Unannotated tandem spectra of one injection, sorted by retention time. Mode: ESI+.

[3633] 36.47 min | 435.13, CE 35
ABUNDANT [>33%]	391.15
LOW ABUNDANCE [<8%]	227.13; 271.16; 349.18; 373.24

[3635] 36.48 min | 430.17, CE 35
ABUNDANT [>33%]	189.12; 230.99; 248.19; 255.17; 273.10; 377.03
LESS ABUNDANT [8-33%]	207.15; 249.02; 266.12; 359.03

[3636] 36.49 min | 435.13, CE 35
ABUNDANT [>33%]	391.17
LOW ABUNDANCE [<8%]	227.13; 271.11; 331.18; 349.16; 373.24

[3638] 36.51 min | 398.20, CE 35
ABUNDANT [>33%]	329.14; 363.15; 380.22
LESS ABUNDANT [8-33%]	241.12; 276.20; 307.14; 325.18; 330.16; 342.25; 381.17

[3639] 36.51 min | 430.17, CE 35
ABUNDANT [>33%]	189.09; 231.02; 249.05; 273.12; 377.10
LESS ABUNDANT [8-33%]	207.15; 248.08; 255.18; 266.11; 358.99

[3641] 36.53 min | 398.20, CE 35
ABUNDANT [>33%]	329.12; 363.20; 380.23
LESS ABUNDANT [8-33%]	241.26; 276.22; 307.11; 325.23; 330.13; 342.12; 381.18

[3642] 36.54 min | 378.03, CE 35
ABUNDANT [>33%]	309.99

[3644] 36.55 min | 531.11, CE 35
ABUNDANT [>33%]	283.07

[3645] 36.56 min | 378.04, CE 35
ABUNDANT [>33%]	309.94

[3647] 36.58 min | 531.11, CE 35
ABUNDANT [>33%]	283.12

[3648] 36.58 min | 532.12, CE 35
ABUNDANT [>33%]	283.09; 284.10

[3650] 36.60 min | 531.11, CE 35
ABUNDANT [>33%]	283.10

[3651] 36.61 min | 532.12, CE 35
ABUNDANT [>33%]	283.12; 284.10

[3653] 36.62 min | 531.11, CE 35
ABUNDANT [>33%]	283.10

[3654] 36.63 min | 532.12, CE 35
ABUNDANT [>33%]	283.09; 284.08

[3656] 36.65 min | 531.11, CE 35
ABUNDANT [>33%]	283.08

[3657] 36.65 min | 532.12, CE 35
ABUNDANT [>33%]	283.08; 284.07

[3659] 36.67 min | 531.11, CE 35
ABUNDANT [>33%]	283.10

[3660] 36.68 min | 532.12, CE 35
ABUNDANT [>33%]	283.09; 284.08

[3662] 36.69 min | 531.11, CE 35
ABUNDANT [>33%]	283.09

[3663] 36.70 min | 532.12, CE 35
ABUNDANT [>33%]	283.15; 284.12

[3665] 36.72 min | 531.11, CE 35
ABUNDANT [>33%]	283.08

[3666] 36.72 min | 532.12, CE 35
ABUNDANT [>33%]	283.08; 284.07
LOW ABUNDANCE [<8%]	488.23

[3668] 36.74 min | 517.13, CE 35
ABUNDANT [>33%]	269.10

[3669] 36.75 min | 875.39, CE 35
ABUNDANT [>33%]	547.35; 631.26; 647.38; 690.29; 731.26; 745.43; 773.39; 774.32; 815.45; 857.37

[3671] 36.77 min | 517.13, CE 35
ABUNDANT [>33%]	269.13

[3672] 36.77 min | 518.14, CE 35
ABUNDANT [>33%]	269.15; 270.12

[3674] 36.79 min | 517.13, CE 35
ABUNDANT [>33%]	269.12

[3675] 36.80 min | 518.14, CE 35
ABUNDANT [>33%]	269.16; 270.13

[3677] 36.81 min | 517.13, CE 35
ABUNDANT [>33%]	269.12

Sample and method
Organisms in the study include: Glycyrrhiza glabra, Glycyrrhiza pallidiflora, Glycyrrhiza uralensis
Mass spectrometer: LTQ-FT (Thermo Fisher Scientific)
Sample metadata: tissue: leaf; organism: Glycyrrhiza uralensis; isolate: KDRI2022_SE34_GU0001
Project: Comparison of leaf metabolits among Glycyrrhiza species
